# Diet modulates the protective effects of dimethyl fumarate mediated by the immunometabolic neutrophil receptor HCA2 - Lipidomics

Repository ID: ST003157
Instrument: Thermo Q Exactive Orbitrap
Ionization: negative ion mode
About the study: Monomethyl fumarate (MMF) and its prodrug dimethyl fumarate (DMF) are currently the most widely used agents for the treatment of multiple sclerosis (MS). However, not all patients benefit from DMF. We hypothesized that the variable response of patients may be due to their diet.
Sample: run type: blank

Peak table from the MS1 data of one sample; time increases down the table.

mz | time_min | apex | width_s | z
1473.301 | 24.08 | 3.3e4 | 196 | -
605.890 | 24.13 | 1.1e5 | 1142 | -
932.825 | 24.15 | 9.7e4 | 907 | -
783.836 | 24.17 | 3.7e4 | 319 | -
646.858 | 24.20 | 2.4e5 | 1085 | -
1127.011 | 24.20 | 3.8e4 | 199 | -
1154.038 | 24.22 | 3.8e4 | 167 | -
551.917 | 24.24 | 3.3e4 | 748 | -
460.332 | 24.31 | 2.8e4 | 291 | -
1474.305 | 24.33 | 3.1e4 | 197 | -
1193.992 | 24.35 | 4.2e4 | 247 | -
1502.335 | 24.35 | 3.6e4 | 132 | -
823.869 | 24.38 | 4.3e4 | 126 | -
1493.307 | 24.38 | 2.9e4 | 180 | -
848.866 | 24.42 | 3.8e4 | 431 | -
1155.043 | 24.45 | 3.8e4 | 176 | -
1138.785 | 24.45 | 3.0e4 | 74 | -
908.861 | 24.47 | 3.0e4 | 58 | -
1558.397 | 24.49 | 3.0e4 | 57 | -
1218.784 | 24.52 | 3.5e4 | 31 | -
469.914 | 24.52 | 3.3e4 | 693 | -
730.859 | 24.54 | 4.8e4 | 603 | -
706.816 | 24.59 | 4.2e4 | 399 | -
851.824 | 24.59 | 3.4e4 | 201 | -
1491.304 | 24.59 | 2.9e4 | 51 | -
1054.783 | 24.68 | 8.5e4 | 643 | -
786.820 | 24.68 | 2.9e4 | 254 | -
1070.795 | 24.70 | 3.4e4 | 141 | -
1156.930 | 24.70 | 3.0e4 | 128 | 1
647.861 | 24.77 | 3.1e4 | 386 | -
740.850 | 24.77 | 3.0e4 | 82 | -
837.078 | 24.79 | 6.8e4 | 1043 | -
769.090 | 24.81 | 6.4e4 | 754 | -
970.827 | 24.81 | 4.0e4 | 214 | -
1039.819 | 24.81 | 3.2e4 | 41 | -
1667.965 | 24.81 | 2.9e4 | 38 | -
1058.770 | 24.81 | 2.9e4 | 48 | -
1134.794 | 24.86 | 3.0e4 | 10 | -
895.036 | 24.86 | 2.9e4 | 40 | -
1182.070 | 24.88 | 3.1e4 | 244 | -
660.874 | 24.93 | 1.1e5 | 997 | -
716.843 | 24.95 | 8.8e4 | 882 | -
1267.053 | 25.00 | 3.4e4 | 238 | -
741.865 | 25.04 | 8.7e4 | 925 | -
852.818 | 25.04 | 7.2e4 | 385 | -
877.840 | 25.04 | 5.7e4 | 536 | -
1046.750 | 25.04 | 3.3e4 | 179 | -
987.800 | 25.07 | 3.0e4 | 179 | -
1150.800 | 25.09 | 3.0e4 | 159 | -
1222.022 | 25.18 | 4.4e4 | 197 | -
1218.787 | 25.18 | 2.9e4 | 12 | -
1079.830 | 25.18 | 2.8e4 | 71 | -
864.837 | 25.20 | 1.2e5 | 946 | -
619.905 | 25.20 | 4.4e4 | 848 | -
828.851 | 25.20 | 2.9e4 | 99 | -
976.849 | 25.20 | 2.8e4 | 36 | -
988.792 | 25.25 | 5.9e4 | 407 | -
1210.993 | 25.25 | 4.1e4 | 52 | -
594.883 | 25.25 | 3.8e4 | 396 | -
1212.994 | 25.25 | 3.4e4 | 169 | -
1099.868 | 25.27 | 3.0e4 | 23 | -
790.522 | 25.27 | 3.0e4 | 29 | -
928.681 | 25.27 | 2.9e4 | 79 | -
1012.772 | 25.27 | 2.8e4 | 26 | -
774.801 | 25.30 | 4.9e4 | 141 | -
946.839 | 25.30 | 4.2e4 | 153 | -
896.839 | 25.30 | 3.1e4 | 82 | -
964.826 | 25.34 | 3.1e4 | 55 | -
1278.085 | 25.36 | 4.0e4 | 197 | -
891.858 | 25.36 | 3.8e4 | 261 | -
1250.053 | 25.39 | 4.2e4 | 280 | -
760.862 | 25.39 | 3.3e4 | 46 | -
1530.365 | 25.39 | 3.1e4 | 56 | -
1071.824 | 25.39 | 3.0e4 | 37 | -
984.842 | 25.39 | 3.0e4 | 293 | -
1333.145 | 25.39 | 3.0e4 | 266 | -
962.832 | 25.39 | 2.8e4 | 128 | -
1241.024 | 25.43 | 3.0e4 | 264 | -
850.821 | 25.45 | 1.7e5 | 932 | -
566.130 | 25.52 | 3.0e4 | 52 | -
784.831 | 25.55 | 7.6e4 | 970 | -
701.103 | 25.55 | 6.4e4 | 972 | -
1501.332 | 25.55 | 3.0e4 | 41 | -
1137.929 | 25.57 | 4.4e4 | 44 | -
1040.807 | 25.60 | 2.8e4 | 129 | -
1446.273 | 25.64 | 3.0e4 | 25 | -
867.858 | 25.73 | 4.0e4 | 11 | -
1027.833 | 25.75 | 3.9e4 | 192 | -
923.822 | 25.75 | 3.8e4 | 14 | -
772.885 | 25.78 | 3.4e4 | 199 | -
1108.895 | 25.78 | 3.3e4 | 179 | -
1228.817 | 25.78 | 3.0e4 | 82 | -
809.852 | 25.98 | 6.8e4 | 889 | -
722.432 | 25.98 | 6.3e4 | 23 | 1
1190.757 | 25.98 | 5.6e4 | 278 | -
1127.900 | 25.98 | 5.1e4 | 23 | -
1164.958 | 25.98 | 4.6e4 | 229 | -
1239.023 | 25.98 | 4.5e4 | 289 | -
934.824 | 25.98 | 4.4e4 | 348 | -
1192.989 | 25.98 | 4.3e4 | 414 | -
1182.962 | 25.98 | 4.2e4 | 160 | -
1211.996 | 25.98 | 4.1e4 | 171 | -
1156.930 | 25.98 | 3.4e4 | 116 | -
806.526 | 25.98 | 3.4e4 | 8 | -
1098.868 | 25.98 | 3.2e4 | 31 | 1
1184.962 | 25.98 | 3.2e4 | 180 | -
1249.049 | 26.03 | 4.5e4 | 153 | -
1041.042 | 26.14 | 3.8e4 | 252 | -
850.904 | 26.14 | 3.1e4 | 42 | -
1408.736 | 26.14 | 3.0e4 | 56 | -
1037.826 | 26.16 | 3.3e4 | 161 | -
908.861 | 26.23 | 3.0e4 | 75 | -
905.066 | 26.25 | 5.5e4 | 915 | -
1081.803 | 26.25 | 3.7e4 | 24 | -
1380.181 | 26.25 | 3.2e4 | 19 | -
935.845 | 26.25 | 3.0e4 | 145 | -
1003.833 | 26.25 | 2.9e4 | 120 | -
1013.817 | 26.27 | 4.5e4 | 203 | -
1240.026 | 26.27 | 3.7e4 | 189 | -
1030.821 | 26.30 | 2.9e4 | 27 | -
1071.823 | 26.32 | 2.9e4 | 41 | -
896.839 | 26.34 | 3.1e4 | 36 | -
579.874 | 26.34 | 2.9e4 | 658 | -
1079.828 | 26.41 | 2.9e4 | 50 | -
1138.786 | 26.43 | 2.8e4 | 32 | -
1183.963 | 26.45 | 4.2e4 | 72 | -
1124.768 | 26.45 | 3.7e4 | 93 | -
787.848 | 26.45 | 3.7e4 | 267 | -
1418.241 | 26.45 | 3.0e4 | 43 | -
566.901 | 26.50 | 3.3e4 | 15 | -
1066.807 | 26.50 | 3.1e4 | 22 | -
1966.940 | 26.61 | 4.4e4 | 43 | -
752.461 | 26.61 | 2.9e4 | 144 | -
519.150 | 26.61 | 2.9e4 | 123 | -
1079.829 | 26.64 | 3.1e4 | 34 | -
900.649 | 26.64 | 3.0e4 | 263 | -
828.850 | 26.71 | 3.6e4 | 293 | -
767.868 | 26.71 | 2.9e4 | 33 | -
662.872 | 26.86 | 3.7e4 | 455 | -
991.811 | 26.86 | 3.4e4 | 16 | -
851.094 | 26.86 | 3.2e4 | 458 | -
1155.932 | 26.91 | 3.8e4 | 263 | -
1044.754 | 26.93 | 3.0e4 | 478 | -
1134.795 | 26.93 | 3.0e4 | 77 | -
742.876 | 26.95 | 3.5e4 | 64 | -
782.833 | 26.97 | 2.2e5 | 994 | -
1394.720 | 26.97 | 3.3e4 | 35 | -
922.796 | 26.97 | 3.1e4 | 94 | -
1000.812 | 27.00 | 9.3e4 | 800 | -
1380.178 | 27.00 | 3.0e4 | 10 | -
1105.813 | 27.02 | 2.9e4 | 34 | -
1042.805 | 27.07 | 3.5e4 | 316 | -
719.860 | 27.07 | 3.4e4 | 65 | -
1297.085 | 27.07 | 3.1e4 | 26 | -
923.823 | 27.07 | 3.1e4 | 69 | -
987.799 | 27.09 | 3.3e4 | 135 | -
1126.898 | 27.18 | 4.5e4 | 281 | -
1149.791 | 27.20 | 3.2e4 | 487 | -
920.806 | 27.23 | 5.9e4 | 701 | -
1122.770 | 27.25 | 6.6e4 | 592 | -
1221.018 | 27.25 | 4.4e4 | 139 | -
1340.748 | 27.29 | 3.4e4 | 368 | -
986.796 | 27.34 | 1.1e5 | 846 | -
1037.827 | 27.34 | 3.8e4 | 135 | -
1136.926 | 27.41 | 4.0e4 | 250 | -
1066.809 | 27.43 | 4.3e4 | 24 | -
1277.082 | 27.43 | 3.9e4 | 324 | -
1014.826 | 27.43 | 3.6e4 | 173 | -
1071.824 | 27.43 | 3.3e4 | 8 | -
964.825 | 27.43 | 3.3e4 | 208 | -
1056.781 | 27.45 | 4.8e4 | 259 | -
1079.829 | 27.45 | 3.3e4 | 64 | -
918.809 | 27.56 | 1.5e5 | 907 | -
855.836 | 27.56 | 3.1e4 | 66 | -
1306.116 | 27.63 | 3.7e4 | 83 | -
1150.800 | 27.63 | 3.6e4 | 70 | -
821.842 | 27.63 | 3.2e4 | 22 | -
1407.210 | 27.63 | 2.9e4 | 18 | -
1154.929 | 27.68 | 4.5e4 | 76 | -
959.845 | 27.68 | 3.5e4 | 351 | -
878.852 | 27.70 | 4.0e4 | 210 | -
685.867 | 27.70 | 3.3e4 | 15 | -
1418.764 | 27.72 | 3.5e4 | 213 | -
840.873 | 27.76 | 3.5e4 | 144 | -
1138.786 | 27.76 | 2.9e4 | 113 | -
973.054 | 27.79 | 4.8e4 | 413 | -
1030.820 | 27.79 | 3.3e4 | 68 | -
1032.813 | 27.79 | 3.0e4 | 5 | -
1128.898 | 27.79 | 2.9e4 | 63 | -
971.832 | 27.84 | 3.2e4 | 53 | -
634.890 | 27.95 | 3.2e4 | 32 | -
919.812 | 28.09 | 3.1e4 | 146 | -
935.845 | 28.11 | 4.1e4 | 29 | -
1095.818 | 28.15 | 2.9e4 | 22 | -
715.848 | 28.20 | 3.7e4 | 244 | -
1206.772 | 28.20 | 3.7e4 | 11 | -
1082.812 | 28.43 | 3.7e4 | 108 | -
962.832 | 28.43 | 3.2e4 | 70 | -
1068.797 | 28.45 | 6.4e4 | 530 | -
1042.806 | 28.45 | 3.2e4 | 26 | -
